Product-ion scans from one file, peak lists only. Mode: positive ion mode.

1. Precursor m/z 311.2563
mass_to_charge=57.0707 | ab=100;
mass_to_charge=71.0862 | ab=40;
mass_to_charge=81.0704 | ab=5;
mass_to_charge=85.1019 | ab=29;
mass_to_charge=104.1078 | ab=11;
mass_to_charge=281.0526 | ab=5

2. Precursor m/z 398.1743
mass_to_charge=81.0704 | ab=4;
mass_to_charge=85.1019 | ab=22;
mass_to_charge=87.0448 | ab=13;
mass_to_charge=89.0605 | ab=100;
mass_to_charge=95.0865 | ab=6;
mass_to_charge=104.1078 | ab=8;
mass_to_charge=133.0869 | ab=62;
mass_to_charge=186.0792 | ab=17;
mass_to_charge=277.2175 | ab=14;
mass_to_charge=283.2636 | ab=21

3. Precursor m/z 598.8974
mass_to_charge=102.1284 | ab=3;
mass_to_charge=184.0741 | ab=100;
mass_to_charge=185.0774 | ab=4

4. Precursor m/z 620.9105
mass_to_charge=87.0446 | ab=16;
mass_to_charge=89.0604 | ab=100;
mass_to_charge=133.0869 | ab=63;
mass_to_charge=165.0919 | ab=3;
mass_to_charge=177.1135 | ab=16;
mass_to_charge=277.2180 | ab=16;
mass_to_charge=283.2642 | ab=21;
mass_to_charge=368.4257 | ab=6

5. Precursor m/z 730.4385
mass_to_charge=89.0604 | ab=2;
mass_to_charge=102.1284 | ab=3;
mass_to_charge=184.0741 | ab=100;
mass_to_charge=185.0774 | ab=4

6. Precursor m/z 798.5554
mass_to_charge=184.0742 | ab=100

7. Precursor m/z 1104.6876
mass_to_charge=81.0708 | ab=19;
mass_to_charge=87.0447 | ab=62;
mass_to_charge=109.1023 | ab=15;
mass_to_charge=147.1171 | ab=4;
mass_to_charge=165.0925 | ab=8;
mass_to_charge=277.2180 | ab=57;
mass_to_charge=283.2640 | ab=100;
mass_to_charge=284.2685 | ab=8;
mass_to_charge=358.1516 | ab=13;
mass_to_charge=368.4271 | ab=4;
mass_to_charge=478.3316 | ab=6;
mass_to_charge=576.3889 | ab=7;
mass_to_charge=600.4989 | ab=28;
mass_to_charge=607.5564 | ab=5;
mass_to_charge=609.3717 | ab=4;
mass_to_charge=626.4005 | ab=8;
mass_to_charge=649.5041 | ab=6;
mass_to_charge=667.4526 | ab=5;
mass_to_charge=670.5010 | ab=7;
mass_to_charge=701.5557 | ab=5;
mass_to_charge=703.5665 | ab=4;
mass_to_charge=706.5396 | ab=4;
mass_to_charge=718.5721 | ab=5;
mass_to_charge=731.5076 | ab=4;
mass_to_charge=738.5554 | ab=4;
mass_to_charge=800.5754 | ab=8;
mass_to_charge=829.5595 | ab=5;
mass_to_charge=872.5805 | ab=4

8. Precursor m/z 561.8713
mass_to_charge=57.0707 | ab=2;
mass_to_charge=102.1283 | ab=3;
mass_to_charge=184.0742 | ab=100;
mass_to_charge=185.0774 | ab=4

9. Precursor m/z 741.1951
mass_to_charge=85.1021 | ab=47;
mass_to_charge=86.0972 | ab=100;
mass_to_charge=87.1003 | ab=2;
mass_to_charge=104.1077 | ab=18;
mass_to_charge=186.0793 | ab=36;
mass_to_charge=340.2925 | ab=3;
mass_to_charge=364.2622 | ab=5;
mass_to_charge=386.2782 | ab=3;
mass_to_charge=478.3318 | ab=2;
mass_to_charge=531.3905 | ab=5;
mass_to_charge=549.4902 | ab=8;
mass_to_charge=603.5352 | ab=23;
mass_to_charge=605.5501 | ab=38;
mass_to_charge=625.5123 | ab=31;
mass_to_charge=635.4058 | ab=3;
mass_to_charge=669.4965 | ab=10;
mass_to_charge=695.4553 | ab=18;
mass_to_charge=707.4998 | ab=6;
mass_to_charge=721.4772 | ab=28;
mass_to_charge=729.5824 | ab=3;
mass_to_charge=737.4731 | ab=7

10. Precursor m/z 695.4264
mass_to_charge=184.0742 | ab=100;
mass_to_charge=185.0775 | ab=4

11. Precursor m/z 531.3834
mass_to_charge=57.0707 | ab=100;
mass_to_charge=71.0862 | ab=27;
mass_to_charge=73.0479 | ab=3;
mass_to_charge=81.0706 | ab=3;
mass_to_charge=87.0448 | ab=7;
mass_to_charge=89.0605 | ab=77;
mass_to_charge=133.0868 | ab=50;
mass_to_charge=177.1133 | ab=12;
mass_to_charge=277.2181 | ab=6;
mass_to_charge=283.2639 | ab=16;
mass_to_charge=357.1490 | ab=21;
mass_to_charge=364.2628 | ab=3;
mass_to_charge=446.3189 | ab=2;
mass_to_charge=531.3887 | ab=3

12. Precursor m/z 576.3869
mass_to_charge=184.0742 | ab=100;
mass_to_charge=185.0776 | ab=4
